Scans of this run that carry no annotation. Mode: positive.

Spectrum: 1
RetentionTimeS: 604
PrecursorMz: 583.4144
peaks:
  311.213: 144
  310.210: 981
  297.197: 127
  296.194: 1000
  280.212: 82
  266.197: 105
  237.157: 108
  223.142: 594
  211.118: 242
  193.144: 77
  179.128: 435
  122.058: 123
  108.042: 149
  95.034: 223

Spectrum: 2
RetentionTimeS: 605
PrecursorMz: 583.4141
peaks:
  311.213: 154
  310.210: 1000
  297.197: 155
  296.194: 979
  280.212: 80
  266.197: 109
  237.158: 84
  224.145: 72
  223.141: 668
  211.118: 238
  179.128: 498
  122.057: 116
  108.042: 146
  95.034: 234

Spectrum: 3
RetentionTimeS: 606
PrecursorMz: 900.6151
peaks:
  614.397: 319
  613.394: 1000
  584.401: 69
  583.397: 207
  540.341: 81
  527.330: 99
  526.326: 309
  411.228: 94
  398.220: 72
  362.196: 178
  345.188: 58
  344.185: 320
  327.176: 55
  326.174: 357

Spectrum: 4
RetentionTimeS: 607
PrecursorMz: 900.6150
peaks:
  615.397: 57
  614.398: 293
  613.395: 1000
  612.387: 51
  584.402: 64
  583.398: 193
  540.343: 93
  527.328: 74
  526.327: 277
  411.229: 102
  398.221: 63
  362.196: 150
  344.186: 278
  326.175: 358

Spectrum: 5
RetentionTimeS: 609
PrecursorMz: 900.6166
peaks:
  614.398: 313
  613.395: 1000
  612.385: 78
  584.402: 66
  583.397: 221
  540.342: 207
  527.330: 49
  526.328: 178
  425.245: 58
  411.227: 84
  398.219: 87
  362.196: 176
  344.185: 378
  326.175: 325

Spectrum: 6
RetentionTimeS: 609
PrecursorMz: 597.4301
peaks:
  311.213: 148
  310.210: 1000
  280.212: 79
  237.157: 195
  225.133: 67
  223.141: 125
  211.117: 40
  193.143: 131
  179.128: 88
  122.057: 43
  108.042: 53
  95.034: 98

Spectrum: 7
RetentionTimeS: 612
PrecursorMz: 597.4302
peaks:
  311.213: 151
  310.210: 1000
  280.212: 91
  237.157: 305
  225.133: 104
  193.143: 224
  122.057: 41
  108.042: 55
  95.034: 104

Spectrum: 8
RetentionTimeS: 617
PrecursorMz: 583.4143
peaks:
  311.213: 145
  310.210: 1000
  297.198: 164
  296.194: 995
  284.259: 228
  270.230: 128
  238.253: 157
  237.158: 325
  223.142: 391
  211.118: 160
  193.144: 224
  179.128: 278
  108.042: 117
  95.034: 223

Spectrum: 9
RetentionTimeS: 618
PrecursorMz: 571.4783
peaks:
  285.262: 161
  284.258: 1000
  259.233: 51
  258.230: 409
  241.227: 66
  239.256: 103
  238.253: 623
  171.162: 106
  95.085: 51

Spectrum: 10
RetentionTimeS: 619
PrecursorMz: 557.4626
peaks:
  285.262: 181
  284.258: 1000
  245.218: 57
  244.214: 396
  239.256: 89
  238.252: 669
  227.212: 71
  157.146: 136
  109.101: 47
  95.085: 70

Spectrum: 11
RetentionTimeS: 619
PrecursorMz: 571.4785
peaks:
  296.195: 45
  285.262: 186
  284.258: 1000
  259.233: 59
  258.230: 407
  241.228: 70
  239.256: 103
  238.253: 624
  171.162: 109
  109.101: 40
  95.085: 59

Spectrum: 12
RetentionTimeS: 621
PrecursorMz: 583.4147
peaks:
  311.214: 141
  310.210: 953
  297.198: 149
  296.195: 1000
  284.259: 304
  270.230: 171
  238.253: 206
  237.157: 264
  223.142: 395
  211.119: 176
  193.144: 173
  179.128: 253
  108.042: 160
  95.034: 218

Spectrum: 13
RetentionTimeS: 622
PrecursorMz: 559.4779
peaks:
  284.259: 55
  273.262: 146
  272.258: 940
  259.234: 55
  258.230: 435
  241.228: 73
  227.257: 149
  226.253: 1000
  171.162: 98
  157.146: 49
  86.060: 42

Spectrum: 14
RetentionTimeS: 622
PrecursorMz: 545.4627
peaks:
  273.262: 181
  272.258: 997
  245.217: 52
  244.214: 426
  227.257: 156
  227.212: 58
  226.253: 1000
  157.146: 136

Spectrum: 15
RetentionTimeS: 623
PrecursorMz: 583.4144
peaks:
  311.214: 141
  310.210: 955
  297.198: 162
  296.194: 1000
  280.212: 119
  237.158: 316
  226.254: 148
  223.142: 504
  211.118: 155
  193.144: 181
  179.128: 308
  122.058: 123
  108.042: 114
  95.034: 328

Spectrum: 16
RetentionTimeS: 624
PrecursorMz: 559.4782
peaks:
  273.262: 148
  272.258: 962
  259.234: 63
  258.230: 440
  241.228: 63
  227.256: 157
  226.253: 1000
  171.162: 101
  157.146: 52
  86.060: 43

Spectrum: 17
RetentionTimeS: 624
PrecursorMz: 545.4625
peaks:
  273.262: 164
  272.258: 925
  245.217: 45
  244.214: 338
  227.257: 158
  227.212: 55
  226.253: 1000
  157.146: 118

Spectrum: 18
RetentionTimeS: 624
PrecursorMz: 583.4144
peaks:
  311.214: 121
  310.210: 1000
  297.198: 121
  296.194: 777
  272.258: 138
  266.196: 117
  237.157: 291
  226.253: 161
  223.142: 414
  211.118: 150
  193.143: 156
  179.128: 286
  122.058: 128
  95.034: 174

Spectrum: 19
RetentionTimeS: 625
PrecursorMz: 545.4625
peaks:
  273.262: 140
  272.258: 818
  244.215: 317
  227.257: 167
  227.212: 66
  226.253: 1000
  157.146: 131
  86.060: 42

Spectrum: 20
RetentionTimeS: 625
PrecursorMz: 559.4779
peaks:
  273.262: 157
  272.258: 957
  259.233: 56
  258.230: 448
  241.227: 71
  227.256: 165
  226.253: 1000
  171.162: 99
  157.146: 48
  86.060: 48

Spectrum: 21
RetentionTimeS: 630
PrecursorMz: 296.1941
peaks:
  296.194: 491
  267.201: 67
  266.197: 428
  224.144: 76
  223.141: 901
  211.118: 528
  194.115: 45
  180.131: 116
  179.128: 1000
  150.087: 76
  122.058: 243
  110.058: 101
  108.042: 323
  95.034: 322

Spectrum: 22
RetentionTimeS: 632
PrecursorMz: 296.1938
peaks:
  296.194: 454
  267.199: 59
  266.197: 413
  234.183: 60
  224.143: 109
  223.142: 846
  211.118: 576
  180.132: 114
  179.128: 1000
  150.088: 96
  122.058: 229
  110.058: 85
  108.042: 248
  95.034: 285

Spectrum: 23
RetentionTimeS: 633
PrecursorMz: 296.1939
peaks:
  296.195: 555
  267.200: 71
  266.197: 485
  224.145: 102
  223.142: 1000
  212.122: 62
  211.118: 711
  180.132: 110
  179.128: 977
  150.089: 98
  122.058: 239
  110.057: 122
  108.042: 351
  95.034: 306

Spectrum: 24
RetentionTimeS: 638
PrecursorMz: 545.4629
peaks:
  273.263: 192
  272.258: 920
  271.238: 230
  254.236: 81
  245.216: 84
  244.215: 595
  227.256: 134
  227.212: 100
  226.253: 1000
  157.146: 240
  99.091: 160
  86.059: 52

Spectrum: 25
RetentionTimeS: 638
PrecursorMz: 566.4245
peaks:
  297.197: 128
  296.194: 1000
  295.225: 63
  294.222: 299
  293.220: 826
  266.196: 102
  223.142: 328
  211.119: 112
  179.129: 199
  108.041: 67
  95.035: 86

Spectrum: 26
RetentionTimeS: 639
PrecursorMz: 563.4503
peaks:
  296.193: 101
  294.222: 137
  293.220: 1000
  258.230: 48

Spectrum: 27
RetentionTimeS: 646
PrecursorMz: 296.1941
peaks:
  296.194: 484
  266.196: 444
  234.183: 62
  224.146: 96
  223.142: 974
  211.118: 688
  194.115: 64
  180.132: 91
  179.128: 1000
  150.089: 81
  122.058: 174
  110.057: 90
  108.042: 245
  95.034: 350

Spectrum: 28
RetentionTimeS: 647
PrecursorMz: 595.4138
peaks:
  323.214: 214
  322.210: 1000
  296.193: 659
  292.210: 131
  266.196: 97
  249.158: 446
  237.132: 189
  223.142: 237
  211.117: 77
  205.144: 140
  179.127: 207
  134.057: 113
  108.042: 71
  106.026: 302

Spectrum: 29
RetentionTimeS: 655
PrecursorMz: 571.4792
peaks:
  299.277: 171
  298.274: 991
  296.193: 145
  270.230: 108
  253.272: 167
  252.268: 1000
  244.215: 289
  227.212: 63
  223.142: 65
  179.127: 47
  157.146: 146

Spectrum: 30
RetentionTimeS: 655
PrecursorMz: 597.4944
peaks:
  324.226: 181
  322.210: 134
  299.278: 142
  298.274: 1000
  296.194: 275
  272.245: 111
  271.233: 80
  270.230: 622
  253.272: 121
  253.227: 73
  252.268: 854
  223.142: 88
  183.161: 201
  84.044: 161

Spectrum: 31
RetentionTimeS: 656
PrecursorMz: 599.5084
peaks:
  325.228: 47
  324.226: 114
  299.277: 215
  298.273: 1000
  296.194: 129
  272.245: 241
  271.232: 56
  270.230: 310
  255.242: 45
  253.271: 169
  252.268: 820
  185.177: 76
  183.161: 107
  84.044: 80

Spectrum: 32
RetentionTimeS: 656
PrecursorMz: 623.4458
peaks:
  325.229: 90
  324.225: 1000
  323.213: 95
  322.209: 482
  294.227: 92
  251.172: 358
  249.157: 134
  239.149: 131
  237.133: 72
  207.159: 210
  205.144: 62
  108.042: 59
  106.026: 149
  95.034: 127

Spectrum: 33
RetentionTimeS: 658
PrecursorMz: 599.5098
peaks:
  325.229: 51
  324.226: 153
  299.277: 194
  298.274: 1000
  296.194: 172
  273.249: 50
  272.246: 409
  270.230: 110
  255.243: 71
  253.272: 155
  252.269: 835
  251.173: 64
  223.142: 56
  185.178: 123

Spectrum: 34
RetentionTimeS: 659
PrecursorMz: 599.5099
peaks:
  325.229: 55
  324.226: 167
  299.278: 197
  298.274: 1000
  296.195: 163
  272.246: 649
  270.230: 71
  255.243: 103
  253.272: 156
  252.269: 850
  251.173: 61
  223.142: 65
  185.178: 194
  142.122: 68

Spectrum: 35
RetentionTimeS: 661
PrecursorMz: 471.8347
peaks:
  376.211: 79
  358.200: 289
  340.189: 280
  328.203: 114
  310.192: 102
  273.248: 193
  272.245: 1000
  255.244: 207
  240.230: 55
  185.177: 343
  142.122: 144
  100.076: 80
  86.059: 192
  73.052: 91

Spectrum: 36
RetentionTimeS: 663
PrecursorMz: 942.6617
peaks:
  643.431: 66
  642.429: 325
  641.426: 1000
  612.431: 67
  611.429: 198
  569.378: 95
  568.375: 344
  425.243: 81
  412.235: 94
  376.212: 59
  358.202: 252
  341.194: 59
  340.191: 360
  300.111: 66

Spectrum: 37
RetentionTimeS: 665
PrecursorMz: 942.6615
peaks:
  643.432: 54
  642.429: 328
  641.427: 1000
  612.433: 68
  611.429: 227
  569.378: 100
  568.374: 336
  425.243: 100
  412.236: 86
  376.213: 67
  358.201: 307
  341.194: 75
  340.191: 409
  300.111: 92

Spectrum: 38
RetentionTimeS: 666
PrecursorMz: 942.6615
peaks:
  643.429: 53
  642.427: 339
  641.424: 1000
  612.430: 63
  611.427: 211
  569.376: 97
  568.373: 331
  425.242: 91
  412.234: 88
  376.210: 65
  358.200: 288
  341.192: 59
  340.190: 389
  300.109: 80

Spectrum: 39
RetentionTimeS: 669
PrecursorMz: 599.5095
peaks:
  302.242: 48
  272.245: 1000
  255.242: 153
  185.177: 252
  142.122: 74
  86.059: 54
  73.051: 48

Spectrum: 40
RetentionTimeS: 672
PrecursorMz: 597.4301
peaks:
  325.228: 126
  324.226: 1000
  298.274: 380
  297.197: 134
  296.194: 957
  272.245: 160
  252.268: 363
  251.173: 290
  239.149: 130
  223.141: 291
  207.159: 181
  179.128: 209
  108.042: 111
  95.034: 160

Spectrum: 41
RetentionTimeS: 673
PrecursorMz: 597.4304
peaks:
  325.231: 162
  324.225: 1000
  298.275: 186
  297.198: 143
  296.195: 982
  252.269: 145
  251.173: 360
  239.151: 108
  223.142: 343
  211.118: 163
  207.159: 199
  179.128: 311
  108.042: 140
  95.034: 281

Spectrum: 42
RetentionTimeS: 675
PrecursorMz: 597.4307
peaks:
  325.229: 180
  324.226: 1000
  298.274: 97
  297.197: 151
  296.195: 992
  266.197: 94
  251.173: 317
  239.150: 109
  223.142: 275
  211.118: 123
  207.160: 212
  179.128: 205
  108.042: 117
  95.034: 202

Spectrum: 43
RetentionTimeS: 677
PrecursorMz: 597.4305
peaks:
  325.228: 116
  324.226: 1000
  297.197: 130
  296.194: 962
  294.228: 92
  266.196: 107
  251.174: 356
  239.149: 131
  223.141: 305
  211.118: 118
  207.159: 206
  179.128: 256
  108.042: 120
  95.034: 232

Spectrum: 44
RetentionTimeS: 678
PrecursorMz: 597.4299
peaks:
  325.229: 161
  324.226: 1000
  297.197: 127
  296.195: 989
  294.228: 101
  266.197: 105
  251.173: 390
  239.150: 148
  223.142: 329
  211.117: 145
  207.160: 239
  179.128: 288
  108.042: 138
  95.034: 298

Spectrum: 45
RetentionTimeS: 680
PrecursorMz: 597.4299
peaks:
  325.229: 137
  324.226: 968
  297.197: 143
  296.195: 1000
  266.197: 114
  251.173: 424
  239.150: 163
  223.142: 351
  211.118: 176
  207.160: 256
  179.128: 282
  122.058: 102
  108.042: 137
  95.034: 243

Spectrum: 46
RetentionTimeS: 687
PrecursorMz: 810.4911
peaks:
  810.488: 1000
  808.494: 59
  610.377: 49

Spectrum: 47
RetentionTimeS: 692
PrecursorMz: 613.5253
peaks:
  313.293: 200
  312.290: 1000
  273.250: 63
  272.246: 359
  267.288: 151
  266.284: 773
  255.243: 68
  185.178: 119
  142.123: 42

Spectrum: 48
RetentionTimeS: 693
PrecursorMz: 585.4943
peaks:
  313.293: 211
  312.290: 1000
  267.288: 170
  266.284: 927
  245.218: 59
  244.215: 404
  227.213: 83
  157.146: 160

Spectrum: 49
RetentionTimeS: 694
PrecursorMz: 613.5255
peaks:
  313.293: 199
  312.290: 1000
  273.249: 62
  272.246: 364
  267.288: 146
  266.285: 753
  255.244: 61
  185.178: 118
  142.123: 41

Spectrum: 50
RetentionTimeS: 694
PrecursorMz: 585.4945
peaks:
  313.293: 218
  312.290: 1000
  267.288: 172
  266.284: 872
  245.218: 60
  244.215: 361
  227.212: 74
  157.146: 158

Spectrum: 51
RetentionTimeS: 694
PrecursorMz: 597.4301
peaks:
  325.230: 137
  324.226: 1000
  312.290: 336
  297.198: 122
  296.195: 975
  266.284: 259
  258.230: 123
  251.173: 365
  239.149: 125
  223.142: 262
  211.118: 113
  207.160: 196
  179.128: 232
  95.034: 187

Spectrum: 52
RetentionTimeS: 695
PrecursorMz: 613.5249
peaks:
  313.293: 204
  312.290: 1000
  273.250: 63
  272.246: 363
  267.288: 147
  266.284: 791
  255.243: 68
  185.178: 114
  142.122: 42

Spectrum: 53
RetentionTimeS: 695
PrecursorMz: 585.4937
peaks:
  313.293: 208
  312.290: 1000
  267.288: 172
  266.284: 825
  245.217: 63
  244.215: 366
  227.212: 62
  157.146: 152

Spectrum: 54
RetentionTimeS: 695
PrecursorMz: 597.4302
peaks:
  325.229: 177
  324.226: 1000
  312.290: 315
  297.198: 133
  296.195: 925
  266.285: 255
  251.174: 319
  239.151: 109
  223.142: 292
  211.119: 121
  207.159: 196
  179.128: 208
  108.042: 101
  95.034: 242

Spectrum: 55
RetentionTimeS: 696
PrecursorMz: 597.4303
peaks:
  325.229: 162
  324.226: 1000
  312.289: 351
  297.197: 152
  296.195: 934
  266.284: 285
  258.231: 122
  251.173: 322
  239.150: 115
  223.142: 315
  211.118: 110
  207.159: 207
  179.128: 220
  95.034: 204

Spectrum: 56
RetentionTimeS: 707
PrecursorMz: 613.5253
peaks:
  583.399: 140
  324.227: 119
  313.294: 195
  312.290: 1000
  310.212: 168
  296.197: 94
  272.246: 346
  267.287: 157
  266.285: 936
  255.243: 104
  251.172: 131
  185.178: 164
  142.122: 65
  95.034: 67

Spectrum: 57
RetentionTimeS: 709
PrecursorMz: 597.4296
peaks:
  325.230: 150
  324.225: 877
  297.197: 129
  296.195: 1000
  266.197: 125
  251.173: 380
  239.149: 141
  223.142: 434
  211.118: 132
  207.160: 259
  179.129: 295
  122.058: 141
  108.042: 149
  95.034: 263

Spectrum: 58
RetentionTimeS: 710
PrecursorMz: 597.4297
peaks:
  325.230: 157
  324.226: 879
  297.198: 130
  296.195: 1000
  266.197: 117
  251.174: 341
  239.150: 155
  223.142: 279
  211.118: 143
  207.159: 203
  179.128: 202
  122.057: 91
  108.042: 136
  95.035: 167

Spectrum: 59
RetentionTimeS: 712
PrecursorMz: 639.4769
peaks:
  339.246: 168
  338.242: 1000
  325.230: 138
  324.226: 911
  252.177: 118
  251.173: 812
  239.149: 367
  208.162: 89
  207.160: 553
  178.121: 121
  164.105: 87
  122.058: 123
  108.042: 140
  95.034: 313

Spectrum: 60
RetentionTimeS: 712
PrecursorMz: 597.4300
peaks:
  325.229: 183
  324.226: 838
  297.197: 118
  296.194: 1000
  294.229: 99
  251.174: 322
  239.149: 179
  223.142: 351
  211.118: 121
  207.160: 181
  179.128: 188
  122.058: 110
  108.042: 118
  95.034: 289

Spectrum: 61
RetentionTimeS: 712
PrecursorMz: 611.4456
peaks:
  339.245: 175
  338.241: 1000
  324.227: 137
  312.291: 142
  310.210: 138
  296.195: 912
  251.173: 538
  239.150: 184
  223.142: 413
  211.118: 162
  207.160: 287
  179.128: 345
  108.042: 170
  95.034: 311

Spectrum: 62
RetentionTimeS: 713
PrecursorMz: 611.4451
peaks:
  339.245: 175
  338.242: 951
  310.210: 113
  297.197: 138
  296.195: 1000
  251.173: 522
  239.149: 155
  223.142: 332
  211.117: 138
  207.159: 282
  179.128: 273
  122.058: 115
  108.042: 141
  95.034: 282

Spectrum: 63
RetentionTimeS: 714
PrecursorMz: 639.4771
peaks:
  339.245: 165
  338.241: 1000
  325.229: 171
  324.225: 959
  294.227: 66
  252.176: 105
  251.172: 668
  239.149: 264
  207.159: 420
  178.120: 64
  150.089: 48
  122.058: 85
  108.042: 103
  95.034: 242

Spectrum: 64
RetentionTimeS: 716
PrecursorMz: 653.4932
peaks:
  339.245: 180
  338.242: 1000
  308.244: 56
  252.178: 54
  251.173: 366
  239.149: 134
  207.159: 267
  124.073: 40
  122.058: 51
  108.042: 57
  95.034: 133

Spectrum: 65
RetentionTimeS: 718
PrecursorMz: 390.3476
peaks:
  390.348: 434
  138.111: 74
  137.107: 1000

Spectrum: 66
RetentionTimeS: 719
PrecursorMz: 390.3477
peaks:
  390.348: 553
  138.111: 80
  137.107: 1000

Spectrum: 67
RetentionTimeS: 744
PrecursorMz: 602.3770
peaks:
  325.228: 72
  324.226: 410
  302.143: 133
  301.141: 1000
  294.229: 41
  272.245: 187
  251.173: 150
  239.149: 50
  207.159: 92
  95.034: 44

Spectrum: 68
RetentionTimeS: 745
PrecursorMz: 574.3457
peaks:
  302.145: 178
  301.141: 1000
  297.197: 78
  296.194: 587
  272.245: 148
  266.196: 67
  244.215: 123
  223.142: 182
  211.117: 63
  185.177: 50
  179.128: 121
  157.146: 57
  149.023: 42
  95.034: 63

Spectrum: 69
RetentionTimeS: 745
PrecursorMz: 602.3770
peaks:
  325.229: 95
  324.225: 418
  302.144: 151
  301.141: 1000
  272.246: 116
  251.173: 123
  239.149: 49
  207.159: 69
  95.033: 40

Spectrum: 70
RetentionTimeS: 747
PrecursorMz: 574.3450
peaks:
  302.145: 129
  301.141: 1000
  297.197: 83
  296.194: 415
  272.246: 122
  266.197: 40
  244.214: 99
  223.142: 155
  211.118: 53
  179.127: 105
  149.023: 55
  95.034: 49

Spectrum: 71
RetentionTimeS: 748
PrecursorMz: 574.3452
peaks:
  302.145: 146
  301.141: 1000
  297.197: 68
  296.195: 458
  272.246: 104
  266.197: 65
  244.215: 105
  223.142: 139
  211.118: 69
  179.128: 94
  157.146: 49
  149.023: 114
  95.034: 44

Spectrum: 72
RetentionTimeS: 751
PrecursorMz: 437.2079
peaks:
  437.208: 1000
  307.138: 495
  298.132: 223
  297.065: 317
  279.054: 270
  261.043: 333
  253.076: 111
  251.075: 109
  235.064: 138
  222.991: 136
  204.980: 163
  204.019: 115
  195.013: 217
  149.023: 145

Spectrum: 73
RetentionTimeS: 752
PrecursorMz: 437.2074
peaks:
  437.208: 1000
  307.138: 683
  298.132: 249
  297.065: 336
  279.107: 175
  279.054: 294
  261.043: 341
  235.064: 143
  222.992: 150
  204.980: 186
  204.018: 108
  195.013: 215
  177.003: 110
  149.023: 109

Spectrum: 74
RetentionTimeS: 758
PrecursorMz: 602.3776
peaks:
  325.228: 88
  324.226: 429
  302.146: 229
  301.141: 1000
  294.228: 61
  272.246: 302
  255.243: 61
  251.174: 153
  239.149: 71
  207.159: 108
  185.178: 75
  108.042: 41
  95.034: 101

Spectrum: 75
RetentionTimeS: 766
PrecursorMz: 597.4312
peaks:
  325.228: 126
  324.226: 751
  297.197: 127
  296.194: 1000
  266.197: 111
  251.172: 326
  239.150: 109
  223.142: 324
  211.118: 150
  207.160: 194
  179.129: 245
  122.058: 114
  108.042: 152
  95.034: 229

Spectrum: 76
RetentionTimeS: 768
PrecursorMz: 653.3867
peaks:
  653.385: 1000
  375.251: 42
  353.259: 64
  352.257: 175
  324.224: 171
  294.227: 28
  279.204: 76
  251.173: 62
  239.150: 38
  235.191: 29
  207.159: 54
  95.034: 51

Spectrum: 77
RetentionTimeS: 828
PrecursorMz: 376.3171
peaks:
  376.318: 1000
  311.293: 108
  202.107: 57
  140.070: 82
  123.117: 79
  102.091: 60
  81.069: 53

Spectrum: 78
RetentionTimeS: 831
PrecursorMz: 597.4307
peaks:
  325.229: 198
  324.225: 1000
  297.198: 148
  296.194: 792
  266.197: 100
  251.173: 377
  239.150: 126
  223.141: 281
  211.118: 132
  207.160: 214
  179.128: 193
  122.057: 112
  108.042: 105
  95.034: 217

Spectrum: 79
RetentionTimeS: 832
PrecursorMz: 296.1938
peaks:
  296.195: 518
  267.200: 75
  266.196: 372
  224.145: 96
  223.141: 768
  211.118: 592
  194.116: 59
  180.132: 95
  179.128: 1000
  150.089: 72
  122.058: 110
  110.058: 99
  108.042: 271
  95.034: 288

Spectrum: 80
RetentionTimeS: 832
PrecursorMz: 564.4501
peaks:
  429.336: 154
  428.835: 577
  428.333: 1000
  347.210: 67
  329.200: 112
  311.189: 144
  301.208: 89
  295.224: 140
  293.180: 62
  283.194: 123
  265.185: 50
  255.127: 42
  212.201: 55

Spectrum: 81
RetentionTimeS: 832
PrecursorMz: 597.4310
peaks:
  325.229: 145
  324.226: 1000
  297.198: 112
  296.194: 665
  294.227: 88
  251.173: 400
  239.151: 146
  223.141: 244
  211.118: 107
  207.159: 188
  179.128: 165
  110.058: 81
  108.042: 91
  95.034: 240

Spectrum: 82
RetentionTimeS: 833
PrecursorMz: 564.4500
peaks:
  429.837: 47
  429.336: 154
  428.835: 525
  428.333: 1000
  347.210: 62
  329.199: 125
  311.189: 128
  301.206: 77
  295.224: 221
  293.180: 45
  283.194: 117
  265.184: 59
  212.202: 40

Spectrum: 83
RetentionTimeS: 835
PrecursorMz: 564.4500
peaks:
  437.338: 48
  429.336: 151
  428.835: 542
  428.334: 1000
  347.210: 79
  329.201: 92
  311.190: 142
  301.206: 62
  295.224: 179
  293.180: 57
  283.194: 104
  265.184: 67
  241.112: 50
  223.101: 44

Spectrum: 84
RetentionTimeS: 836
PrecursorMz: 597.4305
peaks:
  325.228: 178
  324.226: 1000
  297.198: 150
  296.195: 811
  294.229: 126
  266.197: 148
  251.173: 442
  239.150: 169
  223.142: 420
  211.118: 144
  207.160: 210
  179.128: 255
  108.042: 148
  95.034: 248

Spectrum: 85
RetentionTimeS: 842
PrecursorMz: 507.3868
peaks:
  507.391: 53
  453.208: 58
  297.199: 112
  296.195: 1000
  266.197: 67
  223.142: 302
  211.118: 83
  194.116: 51
  179.128: 161
  150.089: 56
  122.057: 77
  108.042: 101
  95.034: 112
  84.080: 44

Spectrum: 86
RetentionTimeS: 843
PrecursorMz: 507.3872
peaks:
  453.209: 52
  297.199: 126
  296.195: 1000
  266.198: 88
  224.146: 41
  223.142: 338
  211.118: 97
  194.118: 75
  179.129: 189
  150.088: 46
  122.058: 77
  108.042: 112
  95.035: 119
  84.081: 57

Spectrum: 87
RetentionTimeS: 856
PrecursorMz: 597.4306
peaks:
  325.227: 142
  324.226: 816
  297.198: 130
  296.194: 1000
  266.198: 109
  251.173: 361
  239.149: 143
  223.141: 344
  211.118: 128
  207.160: 220
  179.129: 207
  122.057: 100
  108.042: 102
  95.034: 213

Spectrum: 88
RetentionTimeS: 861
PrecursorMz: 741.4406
peaks:
  741.440: 1000
  668.390: 49
  486.246: 39
  424.233: 46
  395.185: 50
  357.177: 83
  356.174: 657
  340.323: 101
  339.168: 47
  338.164: 289
  283.121: 39
  212.201: 73
  186.068: 42
  168.057: 34

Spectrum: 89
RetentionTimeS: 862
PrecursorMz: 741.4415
peaks:
  741.441: 1000
  668.394: 40
  555.307: 34
  486.250: 46
  442.250: 34
  413.196: 38
  395.185: 60
  357.176: 101
  356.174: 694
  340.322: 61
  339.166: 54
  338.163: 320
  283.123: 50
  212.201: 63

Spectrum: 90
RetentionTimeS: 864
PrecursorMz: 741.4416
peaks:
  741.442: 1000
  668.391: 44
  555.305: 52
  486.246: 41
  468.235: 38
  395.186: 73
  357.177: 90
  356.174: 811
  340.320: 64
  339.166: 58
  338.162: 310
  212.203: 52
  106.063: 48

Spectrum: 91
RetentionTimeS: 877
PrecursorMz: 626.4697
peaks:
  353.266: 147
  324.226: 130
  297.197: 144
  296.194: 1000
  266.197: 109
  239.149: 40
  223.141: 219
  211.118: 132
  179.128: 219
  108.041: 50
  95.034: 69

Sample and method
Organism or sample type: Burkholderia
MS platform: impact
Preparation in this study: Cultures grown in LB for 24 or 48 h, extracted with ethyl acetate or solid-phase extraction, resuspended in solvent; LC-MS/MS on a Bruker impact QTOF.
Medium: LB
Strain: Burkholderia cenocepacia K56-2
Extract: ethyl acetate
Study: Burkholderia trimethoprim LB
